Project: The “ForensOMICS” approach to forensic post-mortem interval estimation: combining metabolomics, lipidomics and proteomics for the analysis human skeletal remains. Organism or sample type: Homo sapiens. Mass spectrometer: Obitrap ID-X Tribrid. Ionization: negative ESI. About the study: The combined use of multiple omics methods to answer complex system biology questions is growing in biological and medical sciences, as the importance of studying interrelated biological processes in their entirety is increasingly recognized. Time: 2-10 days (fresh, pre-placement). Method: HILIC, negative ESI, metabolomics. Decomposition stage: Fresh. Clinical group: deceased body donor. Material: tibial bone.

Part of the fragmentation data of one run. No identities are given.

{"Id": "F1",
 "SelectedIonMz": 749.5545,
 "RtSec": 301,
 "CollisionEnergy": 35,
 "peaks": [[167.107,8],[185.117,8],[219.251,8],[224.260,8],[281.247,9],[446.316,9],[474.582,8],[513.339,9],[545.230,8],[749.554,100]]}

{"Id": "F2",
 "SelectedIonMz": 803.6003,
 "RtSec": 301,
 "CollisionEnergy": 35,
 "peaks": [[125.096,38],[185.859,12],[281.247,36],[295.226,26],[343.343,14],[525.376,40],[761.892,13],[763.396,12],[774.099,14],[803.601,100]]}

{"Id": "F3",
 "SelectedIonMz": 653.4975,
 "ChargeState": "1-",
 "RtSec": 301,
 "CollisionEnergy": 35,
 "peaks": [[116.285,15],[147.291,14],[147.300,19],[147.309,55],[147.319,27],[147.329,24],[147.337,16],[173.405,100],[234.038,12],[513.889,15]]}

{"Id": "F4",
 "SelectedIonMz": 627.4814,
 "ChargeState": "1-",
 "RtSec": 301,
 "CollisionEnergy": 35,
 "peaks": [[81.467,7],[85.487,8],[99.439,8],[124.564,9],[173.406,100],[202.669,8],[233.067,8],[393.016,8],[436.641,9]]}

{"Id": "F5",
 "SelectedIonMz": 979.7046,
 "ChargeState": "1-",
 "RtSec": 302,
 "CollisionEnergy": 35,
 "peaks": [[134.986,79],[164.191,88],[253.214,85],[300.284,90],[322.994,92],[499.853,100],[597.126,93],[609.562,98],[667.300,89],[786.799,90]]}

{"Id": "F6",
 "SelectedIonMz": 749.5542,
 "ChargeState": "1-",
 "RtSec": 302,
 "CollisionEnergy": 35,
 "peaks": [[112.985,60],[125.096,100],[256.730,43],[323.088,49],[409.999,49],[434.828,50],[447.969,53],[461.962,51],[556.721,54]]}

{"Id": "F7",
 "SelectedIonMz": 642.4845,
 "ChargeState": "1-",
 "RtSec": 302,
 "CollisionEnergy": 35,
 "peaks": [[78.958,23],[82.986,6],[122.984,28],[176.797,7],[464.273,21],[506.321,13],[533.016,6],[557.635,6],[596.369,19],[642.484,100]]}

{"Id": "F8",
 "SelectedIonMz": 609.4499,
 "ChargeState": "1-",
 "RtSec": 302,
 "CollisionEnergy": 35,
 "peaks": [[179.107,8],[183.038,7],[197.117,39],[301.810,7],[323.157,7],[416.886,9],[609.450,100]]}

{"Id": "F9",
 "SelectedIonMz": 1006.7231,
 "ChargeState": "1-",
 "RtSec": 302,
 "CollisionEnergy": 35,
 "peaks": [[257.084,80],[266.205,81],[275.053,81],[281.246,100],[306.239,84],[311.858,82],[322.214,95],[335.782,83],[402.851,92],[461.978,92]]}

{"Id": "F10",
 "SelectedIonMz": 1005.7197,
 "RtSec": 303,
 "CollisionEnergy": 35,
 "peaks": [[125.047,53],[161.134,58],[225.813,70],[278.249,76],[345.346,85],[418.042,69],[475.468,67],[636.497,75],[831.771,76],[860.842,100]]}

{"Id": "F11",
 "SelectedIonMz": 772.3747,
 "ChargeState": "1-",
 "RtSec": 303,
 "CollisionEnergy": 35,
 "peaks": [[100.933,66],[115.920,39],[158.974,65],[168.902,23],[182.175,22],[232.827,24],[462.285,78],[594.381,100],[660.800,25],[726.476,37]]}

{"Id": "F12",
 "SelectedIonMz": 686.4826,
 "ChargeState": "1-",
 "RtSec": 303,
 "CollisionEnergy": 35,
 "peaks": [[110.918,21],[125.066,21],[237.976,21],[339.201,21],[508.325,100],[574.774,21],[640.422,64],[668.627,23]]}

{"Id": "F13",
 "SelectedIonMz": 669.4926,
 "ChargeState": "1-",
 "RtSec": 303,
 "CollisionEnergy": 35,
 "peaks": [[123.974,81],[217.055,88],[281.247,100],[411.292,73],[416.079,78],[452.407,82],[488.034,96],[500.982,76],[610.289,83],[612.102,81]]}

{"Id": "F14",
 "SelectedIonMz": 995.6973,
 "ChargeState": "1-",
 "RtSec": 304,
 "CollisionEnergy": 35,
 "peaks": [[128.135,65],[150.198,68],[179.966,87],[281.295,91],[343.207,100]]}

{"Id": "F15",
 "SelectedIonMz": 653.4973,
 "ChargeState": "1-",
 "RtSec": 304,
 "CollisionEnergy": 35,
 "peaks": [[199.930,80],[346.013,88],[397.701,85],[411.856,86],[425.088,88],[448.754,100],[622.250,93]]}

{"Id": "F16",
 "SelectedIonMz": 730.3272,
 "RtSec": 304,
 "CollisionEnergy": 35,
 "peaks": [[100.934,30],[115.921,23],[158.976,50],[219.207,11],[462.288,91],[480.297,11],[552.338,100],[590.348,12],[594.386,47],[684.436,94]]}

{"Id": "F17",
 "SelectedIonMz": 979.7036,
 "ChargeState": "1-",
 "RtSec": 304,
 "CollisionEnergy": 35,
 "peaks": [[310.929,69],[395.796,72],[463.517,80],[503.102,71],[519.019,100],[616.392,72],[623.170,77],[680.272,76],[765.966,85],[956.431,95]]}

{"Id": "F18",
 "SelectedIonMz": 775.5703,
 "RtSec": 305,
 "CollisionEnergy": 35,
 "peaks": [[169.177,15],[253.216,43],[330.674,18],[402.255,19],[499.133,17],[520.491,19],[539.359,21],[631.375,19],[736.530,18],[775.570,100]]}

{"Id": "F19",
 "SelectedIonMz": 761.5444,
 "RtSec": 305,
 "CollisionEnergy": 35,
 "peaks": [[168.042,29],[174.874,15],[179.930,16],[234.951,21],[399.461,17],[414.947,20],[512.002,19],[665.042,19],[701.520,100],[751.356,18]]}

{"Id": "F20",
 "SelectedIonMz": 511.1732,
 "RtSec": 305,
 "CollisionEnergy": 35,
 "peaks": [[102.956,38],[131.909,15],[139.085,13],[168.850,15],[214.808,14],[238.930,17],[258.009,15],[315.061,39],[333.072,100],[465.169,56]]}

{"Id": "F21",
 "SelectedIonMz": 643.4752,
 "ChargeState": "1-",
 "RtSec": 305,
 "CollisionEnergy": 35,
 "peaks": [[81.941,49],[93.073,51],[153.099,65],[231.787,54],[291.836,56],[415.761,63],[465.274,72],[507.317,100],[564.216,51],[599.514,62]]}

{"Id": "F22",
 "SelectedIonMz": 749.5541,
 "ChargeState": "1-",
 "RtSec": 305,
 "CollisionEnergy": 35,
 "peaks": [[145.034,6],[167.107,14],[185.117,15],[210.901,7],[225.184,8],[255.232,18],[255.885,7],[326.292,10],[383.211,8],[749.554,100]]}

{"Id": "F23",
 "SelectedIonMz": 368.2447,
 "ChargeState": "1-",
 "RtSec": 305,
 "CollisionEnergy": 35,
 "peaks": [[91.951,8],[181.034,11],[183.050,16],[199.044,24],[224.076,52],[254.050,8],[264.034,17],[268.066,12],[296.097,48],[324.092,100]]}

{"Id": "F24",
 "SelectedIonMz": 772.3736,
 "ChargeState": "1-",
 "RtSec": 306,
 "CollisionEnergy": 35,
 "peaks": [[100.933,50],[115.920,50],[158.974,85],[299.797,25],[375.238,25],[387.185,26],[462.284,100],[594.381,96],[620.603,23],[726.475,59]]}

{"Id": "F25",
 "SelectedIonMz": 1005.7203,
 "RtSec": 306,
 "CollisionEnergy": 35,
 "peaks": [[241.086,75],[251.019,73],[281.247,77],[386.373,91],[506.152,73],[518.168,82],[563.950,82],[864.982,88],[911.806,100],[980.340,77]]}

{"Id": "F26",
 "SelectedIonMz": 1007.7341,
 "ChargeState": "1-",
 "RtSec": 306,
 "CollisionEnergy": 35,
 "peaks": [[107.870,46],[113.995,47],[118.899,43],[191.190,62],[253.161,68],[281.248,78],[293.353,83],[502.228,81],[562.207,74],[731.277,100]]}

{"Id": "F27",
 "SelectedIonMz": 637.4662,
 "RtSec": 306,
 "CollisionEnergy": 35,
 "peaks": [[77.899,21],[89.991,23],[99.008,100],[112.985,34],[175.192,25],[191.852,21],[256.200,25],[289.971,23],[507.469,20],[519.328,23]]}

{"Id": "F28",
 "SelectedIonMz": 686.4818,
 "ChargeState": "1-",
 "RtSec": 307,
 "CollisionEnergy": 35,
 "peaks": [[113.051,24],[145.861,26],[341.026,25],[356.991,25],[385.393,24],[388.125,26],[508.325,100],[640.423,65]]}

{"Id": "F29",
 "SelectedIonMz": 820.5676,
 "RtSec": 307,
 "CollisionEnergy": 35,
 "peaks": [[115.838,8],[167.881,11],[255.232,44],[297.242,64],[311.268,11],[366.354,14],[390.880,14],[398.657,12],[713.415,12],[760.548,100]]}

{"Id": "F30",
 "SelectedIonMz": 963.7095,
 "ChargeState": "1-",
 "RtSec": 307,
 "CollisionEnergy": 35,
 "peaks": [[122.902,62],[218.745,70],[250.756,71],[282.822,82],[296.007,79],[560.551,86],[562.716,76],[633.273,100],[674.051,86],[753.414,84]]}

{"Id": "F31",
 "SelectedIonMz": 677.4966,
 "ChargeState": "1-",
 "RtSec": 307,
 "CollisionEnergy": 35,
 "peaks": [[203.879,100],[238.917,85],[243.134,83],[266.057,95],[312.665,96],[331.335,87]]}

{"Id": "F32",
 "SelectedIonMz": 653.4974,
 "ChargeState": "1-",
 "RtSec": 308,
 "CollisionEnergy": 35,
 "peaks": [[80.066,74],[105.963,74],[115.112,80],[125.097,100],[237.217,77],[242.006,74],[381.128,88],[443.299,74],[471.328,89],[552.966,83]]}

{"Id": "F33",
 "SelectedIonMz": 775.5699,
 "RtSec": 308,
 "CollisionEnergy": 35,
 "peaks": [[149.871,6],[167.107,9],[185.117,11],[209.151,8],[253.216,42],[281.247,8],[441.371,8],[534.309,8],[539.358,24],[775.570,100]]}

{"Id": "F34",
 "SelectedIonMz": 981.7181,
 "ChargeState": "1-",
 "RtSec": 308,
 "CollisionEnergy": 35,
 "peaks": [[153.055,55],[217.097,63],[290.172,100],[318.151,77],[319.063,70],[331.657,85],[382.197,81],[565.679,75],[855.552,76],[910.009,87]]}

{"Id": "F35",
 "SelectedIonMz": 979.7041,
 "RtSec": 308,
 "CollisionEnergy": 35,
 "peaks": [[135.000,67],[147.100,65],[148.178,68],[159.148,73],[213.205,79],[241.228,90],[319.338,88],[397.883,85],[451.756,90],[953.087,100]]}

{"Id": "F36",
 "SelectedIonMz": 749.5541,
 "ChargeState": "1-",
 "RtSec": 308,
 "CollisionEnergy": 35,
 "peaks": [[86.010,5],[101.084,6],[109.012,6],[109.971,6],[167.106,13],[168.210,10],[268.312,13],[355.743,11],[416.434,12],[749.555,100]]}

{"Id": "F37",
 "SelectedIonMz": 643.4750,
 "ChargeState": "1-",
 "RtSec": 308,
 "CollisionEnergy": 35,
 "peaks": [[136.161,89],[177.077,89],[212.173,77],[366.055,89],[507.321,84],[535.925,80],[597.368,100]]}

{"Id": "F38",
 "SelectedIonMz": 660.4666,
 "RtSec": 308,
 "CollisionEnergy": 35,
 "peaks": [[272.333,12],[412.409,15],[480.296,30],[481.298,30],[482.297,96],[614.391,100]]}

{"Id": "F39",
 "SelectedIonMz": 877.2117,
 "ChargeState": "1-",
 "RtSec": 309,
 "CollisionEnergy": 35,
 "peaks": [[91.021,19],[160.882,11],[165.040,40],[169.054,12],[223.027,100],[224.028,13],[225.024,22],[239.058,21],[292.794,13],[495.883,16]]}

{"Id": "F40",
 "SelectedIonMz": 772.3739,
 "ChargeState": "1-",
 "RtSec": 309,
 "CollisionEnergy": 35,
 "peaks": [[100.933,42],[115.920,18],[158.975,59],[215.027,16],[220.135,18],[435.885,17],[462.285,43],[594.381,100],[711.323,18],[726.477,34]]}

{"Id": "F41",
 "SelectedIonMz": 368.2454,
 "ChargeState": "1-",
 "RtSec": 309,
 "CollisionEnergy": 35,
 "peaks": [[183.049,14],[199.045,17],[224.076,54],[226.019,13],[240.088,12],[251.998,11],[264.035,10],[268.065,21],[296.097,62],[324.092,100]]}

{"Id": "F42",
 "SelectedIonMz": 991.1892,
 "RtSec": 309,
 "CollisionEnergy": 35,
 "peaks": [[100.933,87],[156.016,54],[162.030,78],[222.776,65],[241.833,72],[450.182,73],[480.823,77],[490.248,71],[496.657,72],[738.976,100]]}

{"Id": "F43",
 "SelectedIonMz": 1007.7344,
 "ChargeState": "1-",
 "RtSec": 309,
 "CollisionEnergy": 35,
 "peaks": [[181.834,69],[296.024,72],[332.721,78],[373.378,78],[445.365,82],[451.303,78],[498.935,84],[534.794,100],[642.911,83],[795.762,87]]}

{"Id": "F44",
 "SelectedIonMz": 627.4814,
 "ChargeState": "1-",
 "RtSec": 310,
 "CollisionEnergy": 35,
 "peaks": [[151.898,73],[182.934,68],[249.813,65],[426.700,69],[587.629,100],[597.880,83]]}

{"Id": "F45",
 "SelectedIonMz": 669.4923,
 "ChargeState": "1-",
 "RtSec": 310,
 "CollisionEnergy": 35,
 "peaks": [[132.101,78],[181.938,89],[281.247,100],[450.346,90],[551.010,95],[552.585,93]]}

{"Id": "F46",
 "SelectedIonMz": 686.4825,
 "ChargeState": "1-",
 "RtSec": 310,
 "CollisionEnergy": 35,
 "peaks": [[110.084,39],[183.194,41],[186.080,36],[250.211,43],[273.755,37],[289.104,33],[480.294,55],[508.324,100],[613.005,41],[640.420,95]]}

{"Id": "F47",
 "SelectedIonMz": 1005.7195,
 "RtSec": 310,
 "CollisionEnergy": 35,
 "peaks": [[127.912,68],[133.881,64],[148.043,79],[181.009,86],[209.087,73],[240.829,86],[270.242,98],[308.076,100],[391.730,100],[700.235,95]]}

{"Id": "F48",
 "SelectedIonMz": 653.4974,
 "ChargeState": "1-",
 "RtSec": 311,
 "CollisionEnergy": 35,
 "peaks": [[93.926,24],[125.096,100],[197.844,24],[227.201,49],[255.856,23],[296.972,27],[443.298,39],[457.513,23],[471.331,48],[580.869,26]]}

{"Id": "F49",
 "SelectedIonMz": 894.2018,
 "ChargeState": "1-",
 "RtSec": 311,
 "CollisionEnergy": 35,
 "peaks": [[137.975,61],[142.967,70],[145.019,73],[151.960,63],[218.100,72],[223.128,72],[331.237,84],[534.287,100],[566.525,82],[608.243,82]]}

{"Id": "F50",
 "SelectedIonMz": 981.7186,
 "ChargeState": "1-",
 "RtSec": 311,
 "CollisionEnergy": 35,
 "peaks": [[103.140,58],[206.112,81],[229.807,91],[323.696,100],[432.518,94]]}

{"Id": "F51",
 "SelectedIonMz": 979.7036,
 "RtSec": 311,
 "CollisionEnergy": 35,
 "peaks": [[112.846,44],[359.444,76],[568.252,77],[621.104,79],[639.650,100],[742.859,79]]}

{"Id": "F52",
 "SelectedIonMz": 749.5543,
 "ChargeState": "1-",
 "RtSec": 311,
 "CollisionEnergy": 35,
 "peaks": [[112.996,13],[126.004,13],[132.111,13],[134.830,12],[157.935,15],[167.130,16],[410.233,17],[560.741,19],[696.925,19],[749.554,100]]}

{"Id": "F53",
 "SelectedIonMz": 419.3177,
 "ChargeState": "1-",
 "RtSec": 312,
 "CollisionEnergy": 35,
 "peaks": [[89.024,100],[101.064,23],[106.919,18],[147.820,16],[280.180,18],[288.680,19],[357.282,52],[366.880,18],[371.103,18],[410.400,19]]}

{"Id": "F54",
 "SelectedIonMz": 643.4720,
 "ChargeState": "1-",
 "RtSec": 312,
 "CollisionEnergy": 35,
 "peaks": [[273.190,47],[427.024,55],[465.274,80],[507.317,100],[597.368,72]]}

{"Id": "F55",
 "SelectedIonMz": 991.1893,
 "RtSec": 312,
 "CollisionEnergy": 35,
 "peaks": [[115.920,77],[123.852,60],[144.006,69],[150.048,69],[158.974,67],[284.012,76],[317.702,85],[382.793,100],[481.275,77],[498.068,81]]}

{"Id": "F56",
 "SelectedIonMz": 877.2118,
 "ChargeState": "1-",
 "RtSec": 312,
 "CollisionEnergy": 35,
 "peaks": [[91.021,38],[149.009,27],[165.040,72],[223.027,100],[224.027,36],[225.023,29],[239.058,46],[573.576,22],[591.992,24],[840.458,24]]}

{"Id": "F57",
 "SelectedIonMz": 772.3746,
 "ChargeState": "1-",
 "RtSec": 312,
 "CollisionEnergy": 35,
 "peaks": [[100.933,64],[115.920,34],[158.975,82],[231.198,22],[261.219,22],[401.289,25],[462.285,100],[520.505,22],[594.381,86],[726.478,72]]}

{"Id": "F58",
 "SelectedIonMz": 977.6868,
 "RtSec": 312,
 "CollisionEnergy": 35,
 "peaks": [[121.097,72],[155.204,63],[388.007,85],[493.317,100],[533.027,87],[567.545,92],[721.240,76],[729.568,95],[813.826,95],[941.026,94]]}

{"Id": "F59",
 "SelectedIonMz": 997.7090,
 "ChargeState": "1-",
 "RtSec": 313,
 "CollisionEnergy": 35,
 "peaks": [[123.929,63],[156.156,71],[161.211,68],[228.117,72],[240.261,84],[250.788,85],[397.111,96],[579.743,91],[671.779,100],[680.801,99]]}

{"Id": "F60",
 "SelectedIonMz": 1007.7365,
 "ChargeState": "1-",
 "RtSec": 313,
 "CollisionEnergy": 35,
 "peaks": [[104.003,46],[113.840,60],[117.949,57],[136.069,57],[235.240,78],[426.009,93],[437.723,84],[456.332,100],[708.273,90]]}

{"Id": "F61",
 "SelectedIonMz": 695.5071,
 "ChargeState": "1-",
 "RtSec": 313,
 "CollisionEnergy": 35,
 "peaks": [[114.004,92],[243.119,90],[301.045,84],[402.366,100],[460.383,100]]}

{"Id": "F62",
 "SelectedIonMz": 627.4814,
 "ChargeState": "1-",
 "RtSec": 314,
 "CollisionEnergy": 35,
 "peaks": [[84.055,100],[134.091,93],[203.902,96],[227.896,96],[377.668,95],[447.225,99],[543.324,99]]}

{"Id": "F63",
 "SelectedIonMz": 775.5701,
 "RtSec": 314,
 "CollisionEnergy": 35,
 "peaks": [[161.948,12],[167.107,13],[185.863,11],[202.152,12],[214.184,13],[253.215,22],[490.539,13],[547.066,14],[710.047,13],[775.570,100]]}

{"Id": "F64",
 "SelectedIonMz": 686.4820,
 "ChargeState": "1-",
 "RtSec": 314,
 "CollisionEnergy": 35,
 "peaks": [[107.863,20],[508.325,100],[640.421,72],[657.499,23]]}

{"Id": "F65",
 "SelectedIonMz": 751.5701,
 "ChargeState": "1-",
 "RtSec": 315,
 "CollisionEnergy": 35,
 "peaks": [[169.122,19],[220.922,14],[255.232,28],[319.669,18],[322.731,18],[486.293,14],[522.673,17],[643.157,16],[716.101,17],[751.568,100]]}

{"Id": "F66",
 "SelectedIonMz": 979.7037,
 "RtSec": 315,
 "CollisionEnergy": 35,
 "peaks": [[164.130,78],[175.799,83],[338.223,79],[365.201,89],[794.342,90],[862.186,100]]}

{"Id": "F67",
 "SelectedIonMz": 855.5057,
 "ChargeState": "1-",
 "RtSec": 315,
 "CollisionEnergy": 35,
 "peaks": [[106.872,19],[112.985,100],[118.143,21],[193.905,27],[298.941,32],[342.689,32],[425.324,45],[647.967,37],[659.510,84]]}

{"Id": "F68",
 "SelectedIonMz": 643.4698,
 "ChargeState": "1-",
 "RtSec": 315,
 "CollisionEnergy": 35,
 "peaks": [[81.898,66],[99.095,70],[229.110,52],[266.874,66],[295.179,58],[466.167,52],[474.550,55],[508.325,72],[598.378,100],[618.607,57]]}

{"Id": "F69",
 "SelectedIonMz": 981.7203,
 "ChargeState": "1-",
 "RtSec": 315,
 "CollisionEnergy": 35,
 "peaks": [[165.040,79],[168.042,71],[186.982,100],[241.050,82],[326.054,100],[356.373,94]]}

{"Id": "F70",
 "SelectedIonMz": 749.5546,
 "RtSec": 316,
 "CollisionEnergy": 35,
 "peaks": [[92.975,35],[98.892,35],[110.878,33],[151.804,51],[172.201,50],[185.081,45],[262.732,57],[301.170,57],[441.284,52],[749.551,100]]}

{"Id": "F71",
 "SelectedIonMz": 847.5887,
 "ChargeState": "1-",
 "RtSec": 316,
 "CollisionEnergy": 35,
 "peaks": [[127.151,31],[129.023,29],[142.893,26],[152.065,29],[191.861,31],[297.838,37],[359.182,39],[493.016,38],[779.605,43],[847.589,100]]}

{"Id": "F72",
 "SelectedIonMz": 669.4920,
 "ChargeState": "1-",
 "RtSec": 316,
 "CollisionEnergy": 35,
 "peaks": [[125.020,88],[148.037,86],[151.027,95],[182.139,83],[227.863,85],[283.061,89],[385.940,96],[451.000,100],[503.867,89],[575.737,95]]}

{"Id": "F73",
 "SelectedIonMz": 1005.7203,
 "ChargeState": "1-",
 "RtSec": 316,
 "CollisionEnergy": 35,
 "peaks": [[106.889,49],[176.128,84],[271.222,100],[303.271,91],[342.076,77],[424.245,92],[493.518,89],[495.696,76]]}

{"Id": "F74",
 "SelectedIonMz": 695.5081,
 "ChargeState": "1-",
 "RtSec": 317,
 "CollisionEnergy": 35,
 "peaks": [[97.064,86],[104.989,94],[143.092,100],[200.845,80],[234.119,76],[384.662,84],[523.198,92],[630.898,74],[645.351,82]]}

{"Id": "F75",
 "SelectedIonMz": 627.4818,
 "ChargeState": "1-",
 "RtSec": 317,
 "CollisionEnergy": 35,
 "peaks": [[123.131,75],[144.182,69],[197.900,77],[211.964,74],[227.759,69],[317.984,100],[405.137,71],[578.008,83]]}

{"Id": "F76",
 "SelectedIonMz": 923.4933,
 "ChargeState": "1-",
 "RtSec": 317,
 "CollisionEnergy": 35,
 "peaks": [[112.985,100],[120.844,18],[271.312,26],[323.655,28],[477.567,25],[504.359,22],[601.103,25]]}

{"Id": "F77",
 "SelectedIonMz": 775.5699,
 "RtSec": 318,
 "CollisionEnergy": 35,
 "peaks": [[165.945,21],[177.938,21],[253.215,25],[281.246,24],[390.763,24],[605.401,26],[704.662,27],[775.567,100]]}

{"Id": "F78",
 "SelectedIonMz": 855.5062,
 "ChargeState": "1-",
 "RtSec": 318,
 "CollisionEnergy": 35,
 "peaks": [[95.939,9],[112.985,100],[147.828,12],[151.903,14],[211.215,17],[316.293,18],[319.984,20],[435.008,17],[659.511,56],[696.937,19]]}

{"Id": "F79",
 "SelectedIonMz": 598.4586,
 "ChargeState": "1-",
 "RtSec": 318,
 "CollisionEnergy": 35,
 "peaks": [[78.958,27],[82.097,5],[96.969,4],[130.048,3],[132.098,4],[153.039,4],[169.947,4],[210.111,4],[333.740,3],[598.459,100]]}

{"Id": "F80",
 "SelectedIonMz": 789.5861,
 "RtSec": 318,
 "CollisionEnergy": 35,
 "peaks": [[109.877,28],[112.985,59],[114.930,24],[142.863,28],[153.121,34],[155.887,34],[313.140,38],[665.641,44],[737.700,40],[789.584,100]]}

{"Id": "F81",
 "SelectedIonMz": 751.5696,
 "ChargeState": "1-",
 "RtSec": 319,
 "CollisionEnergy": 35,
 "peaks": [[284.077,25],[375.935,28],[422.270,32],[469.013,32],[478.860,30],[504.462,29],[524.043,31],[565.089,30],[676.286,26],[751.568,100]]}

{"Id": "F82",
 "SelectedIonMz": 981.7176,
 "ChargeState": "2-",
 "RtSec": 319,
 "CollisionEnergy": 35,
 "peaks": [[173.407,100],[232.924,6],[514.253,7],[567.633,7],[622.632,7],[650.788,6],[1086.969,6],[1228.496,7],[1344.220,7],[1432.404,6]]}

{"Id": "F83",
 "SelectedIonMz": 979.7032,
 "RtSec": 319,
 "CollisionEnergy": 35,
 "peaks": [[147.175,71],[161.944,66],[162.879,66],[166.160,67],[378.413,74],[481.792,76],[560.271,90],[704.284,83],[880.200,100],[941.518,85]]}

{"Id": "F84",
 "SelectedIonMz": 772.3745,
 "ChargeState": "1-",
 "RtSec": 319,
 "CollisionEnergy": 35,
 "peaks": [[100.933,32],[158.975,83],[222.832,25],[293.813,25],[460.277,25],[462.283,40],[587.420,29],[590.413,25],[594.381,100],[726.476,39]]}

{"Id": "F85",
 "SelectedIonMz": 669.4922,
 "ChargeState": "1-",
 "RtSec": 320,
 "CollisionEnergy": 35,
 "peaks": [[87.099,68],[255.232,100],[289.755,61],[293.212,61],[295.842,55],[624.082,61]]}

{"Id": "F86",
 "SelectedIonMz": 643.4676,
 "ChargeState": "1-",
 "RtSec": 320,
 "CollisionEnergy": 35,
 "peaks": [[96.094,27],[116.031,30],[130.126,24],[185.118,38],[216.144,27],[247.003,25],[286.322,25],[465.272,49],[476.143,26],[597.451,100]]}

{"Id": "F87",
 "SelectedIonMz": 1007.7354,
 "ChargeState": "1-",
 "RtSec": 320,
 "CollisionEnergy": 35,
 "peaks": [[114.073,55],[151.159,58],[152.125,80],[232.279,75],[243.296,86],[287.278,76],[553.207,100],[632.168,79],[703.086,95],[795.232,89]]}

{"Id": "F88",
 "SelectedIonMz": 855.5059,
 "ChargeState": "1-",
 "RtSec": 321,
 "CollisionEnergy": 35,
 "peaks": [[94.010,20],[97.932,15],[112.985,100],[265.280,27],[269.892,36],[644.041,30],[659.509,81],[718.843,32],[736.623,32]]}

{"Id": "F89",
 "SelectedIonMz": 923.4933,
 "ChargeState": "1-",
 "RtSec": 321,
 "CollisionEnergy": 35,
 "peaks": [[108.880,58],[112.985,99],[114.841,61],[120.971,80],[137.957,68],[350.856,78],[433.168,100],[641.302,90],[770.721,100],[845.816,90]]}

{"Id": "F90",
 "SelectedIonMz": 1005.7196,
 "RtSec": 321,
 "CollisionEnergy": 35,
 "peaks": [[318.773,75],[354.893,70],[377.109,91],[413.255,72],[651.486,68],[678.916,86],[718.744,71],[853.385,100],[967.626,80],[982.602,73]]}

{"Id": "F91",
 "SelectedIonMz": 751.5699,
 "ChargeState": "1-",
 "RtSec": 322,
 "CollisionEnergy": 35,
 "peaks": [[90.067,19],[93.873,21],[97.999,26],[104.140,25],[111.913,24],[149.972,36],[169.123,36],[269.854,48],[677.393,55],[751.568,100]]}

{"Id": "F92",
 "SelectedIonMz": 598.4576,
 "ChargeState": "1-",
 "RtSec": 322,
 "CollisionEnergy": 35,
 "peaks": [[78.958,22],[135.056,6],[231.854,6],[233.965,6],[286.076,8],[340.309,6],[341.374,7],[373.743,5],[594.135,8],[598.457,100]]}

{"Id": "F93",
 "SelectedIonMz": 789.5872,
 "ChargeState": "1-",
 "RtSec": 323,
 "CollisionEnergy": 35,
 "peaks": [[181.122,30],[228.771,17],[253.215,38],[276.055,17],[328.021,20],[394.695,17],[439.386,17],[663.751,19],[756.291,18],[789.585,100]]}

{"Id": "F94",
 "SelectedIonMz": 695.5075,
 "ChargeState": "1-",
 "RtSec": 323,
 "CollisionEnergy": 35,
 "peaks": [[86.905,37],[96.934,31],[230.737,34],[261.067,30],[281.246,100],[293.210,50],[370.353,32],[638.705,37]]}

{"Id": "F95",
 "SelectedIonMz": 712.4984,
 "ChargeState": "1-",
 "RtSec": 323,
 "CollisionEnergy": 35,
 "peaks": [[104.982,84],[113.951,66],[116.858,76],[253.750,79],[404.730,100],[443.503,72],[562.681,79],[575.566,80]]}

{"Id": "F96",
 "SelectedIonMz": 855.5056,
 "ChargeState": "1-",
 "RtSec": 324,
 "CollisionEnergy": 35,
 "peaks": [[103.923,41],[109.909,44],[112.985,100],[134.032,47],[135.010,53],[144.972,51],[178.082,70],[223.069,65],[287.888,74],[659.507,79]]}

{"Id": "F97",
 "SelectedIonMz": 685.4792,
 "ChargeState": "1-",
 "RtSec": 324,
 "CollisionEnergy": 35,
 "peaks": [[96.118,37],[112.985,44],[140.015,36],[235.141,37],[507.317,100],[639.417,79],[682.294,40]]}

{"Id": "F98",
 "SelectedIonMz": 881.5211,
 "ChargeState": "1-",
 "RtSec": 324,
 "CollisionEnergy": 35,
 "peaks": [[112.985,100],[116.982,24],[139.958,28],[165.208,24],[181.815,27],[199.823,30],[213.808,29],[434.685,30],[654.606,36],[685.523,51]]}

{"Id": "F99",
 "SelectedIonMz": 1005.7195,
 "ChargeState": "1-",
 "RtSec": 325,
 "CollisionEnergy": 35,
 "peaks": [[245.915,100],[276.703,91],[360.407,83],[387.157,89],[389.435,84],[515.127,85],[603.733,83],[694.531,96],[707.477,93],[730.661,94]]}

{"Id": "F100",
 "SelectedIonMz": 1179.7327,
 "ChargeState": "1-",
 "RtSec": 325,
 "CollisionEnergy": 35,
 "peaks": [[117.883,23],[125.145,27],[127.085,23],[170.941,30],[184.964,29],[459.026,42],[804.584,35],[1116.735,38],[1179.729,100]]}

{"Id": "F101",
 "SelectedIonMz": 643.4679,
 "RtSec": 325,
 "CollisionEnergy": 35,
 "peaks": [[197.856,17],[420.111,19],[465.269,31],[469.212,18],[507.320,34],[529.415,19],[597.369,40],[597.451,100]]}

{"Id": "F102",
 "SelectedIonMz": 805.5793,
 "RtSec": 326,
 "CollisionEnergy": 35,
 "peaks": [[125.096,69],[187.096,30],[255.231,16],[261.133,12],[281.247,51],[297.242,40],[525.378,22],[541.371,24],[627.519,100],[759.614,54]]}

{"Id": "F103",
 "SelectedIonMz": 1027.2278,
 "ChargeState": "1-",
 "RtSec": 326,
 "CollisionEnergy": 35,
 "peaks": [[221.831,68],[223.027,95],[223.279,66],[267.937,76],[280.976,74],[289.209,62],[351.209,70],[358.968,67],[362.652,75],[427.766,100]]}

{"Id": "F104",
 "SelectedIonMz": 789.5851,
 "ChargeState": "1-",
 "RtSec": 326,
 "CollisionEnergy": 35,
 "peaks": [[89.114,16],[94.024,26],[113.095,27],[120.990,25],[179.106,59],[197.117,62],[253.215,46],[369.149,47],[549.266,44],[744.397,100]]}

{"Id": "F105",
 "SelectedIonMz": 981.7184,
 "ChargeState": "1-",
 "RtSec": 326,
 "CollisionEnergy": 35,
 "peaks": [[115.030,54],[147.150,72],[173.209,79],[284.940,85],[324.251,83],[353.775,85],[691.962,100]]}

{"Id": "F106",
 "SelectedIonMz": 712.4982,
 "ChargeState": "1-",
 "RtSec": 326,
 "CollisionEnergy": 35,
 "peaks": [[85.891,86],[89.117,100],[123.980,84],[162.838,78],[246.065,90],[403.430,86],[429.864,88],[525.578,88],[654.750,91],[698.023,84]]}

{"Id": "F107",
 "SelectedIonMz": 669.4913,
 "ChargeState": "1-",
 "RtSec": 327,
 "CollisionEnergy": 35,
 "peaks": [[121.098,78],[122.117,82],[255.231,100],[494.816,91]]}

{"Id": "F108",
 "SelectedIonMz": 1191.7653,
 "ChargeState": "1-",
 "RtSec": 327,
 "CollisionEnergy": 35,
 "peaks": [[221.154,37],[229.124,15],[277.179,16],[314.955,14],[468.469,15],[533.273,16],[751.434,16],[776.475,14],[915.594,100],[969.603,47]]}

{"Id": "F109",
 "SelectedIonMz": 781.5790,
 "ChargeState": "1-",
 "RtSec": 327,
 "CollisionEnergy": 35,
 "peaks": [[140.893,7],[253.217,10],[255.231,17],[423.695,7],[425.366,7],[463.970,7],[520.718,9],[644.542,9],[721.542,9],[781.581,100]]}

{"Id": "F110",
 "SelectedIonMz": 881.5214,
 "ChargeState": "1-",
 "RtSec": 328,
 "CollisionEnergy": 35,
 "peaks": [[112.985,100],[128.844,18],[129.035,19],[180.972,25],[239.020,22],[243.019,28],[257.740,24],[274.215,31],[685.529,50]]}

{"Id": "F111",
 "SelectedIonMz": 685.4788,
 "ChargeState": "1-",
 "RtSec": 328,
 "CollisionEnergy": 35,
 "peaks": [[107.971,30],[112.985,36],[152.163,35],[177.960,40],[439.320,36],[456.328,42],[505.317,48],[507.316,100],[571.354,37],[639.415,67]]}

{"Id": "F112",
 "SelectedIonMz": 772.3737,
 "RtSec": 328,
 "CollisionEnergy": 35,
 "peaks": [[100.933,51],[158.975,58],[263.108,16],[390.219,16],[462.285,82],[511.965,17],[549.574,16],[550.498,18],[594.381,100],[726.479,50]]}

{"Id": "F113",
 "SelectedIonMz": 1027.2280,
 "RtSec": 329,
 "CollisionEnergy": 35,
 "peaks": [[165.039,100],[229.006,65],[271.265,80],[314.017,67],[322.720,64],[341.854,87],[418.680,72],[465.248,84],[657.774,78],[958.079,84]]}

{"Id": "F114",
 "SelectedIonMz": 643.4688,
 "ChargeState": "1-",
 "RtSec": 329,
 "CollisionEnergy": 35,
 "peaks": [[81.945,42],[155.044,41],[204.182,41],[597.369,100]]}

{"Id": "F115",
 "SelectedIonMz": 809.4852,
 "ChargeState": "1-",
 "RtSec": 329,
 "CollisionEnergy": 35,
 "peaks": [[100.933,100],[115.920,50],[158.975,83],[195.965,29],[281.354,37],[553.366,32],[600.036,34],[683.520,32],[763.429,41],[763.571,68]]}

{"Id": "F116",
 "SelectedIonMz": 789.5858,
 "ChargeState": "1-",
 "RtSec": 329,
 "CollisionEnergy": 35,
 "peaks": [[197.117,62],[228.228,51],[322.267,57],[392.322,65],[435.719,57],[453.694,73],[556.383,54],[612.163,60],[702.914,60],[745.401,100]]}

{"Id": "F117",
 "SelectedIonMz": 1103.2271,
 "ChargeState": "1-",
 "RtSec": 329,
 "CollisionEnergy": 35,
 "peaks": [[131.960,49],[135.934,55],[151.089,66],[211.224,68],[223.027,100],[225.006,88],[255.738,63],[264.137,68],[513.975,69],[748.763,72]]}

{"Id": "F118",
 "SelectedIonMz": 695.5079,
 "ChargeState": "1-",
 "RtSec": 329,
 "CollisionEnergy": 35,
 "peaks": [[95.098,30],[108.956,30],[109.943,37],[281.247,100],[293.210,61],[302.108,32],[350.218,32],[429.520,34],[469.032,32],[484.541,32]]}
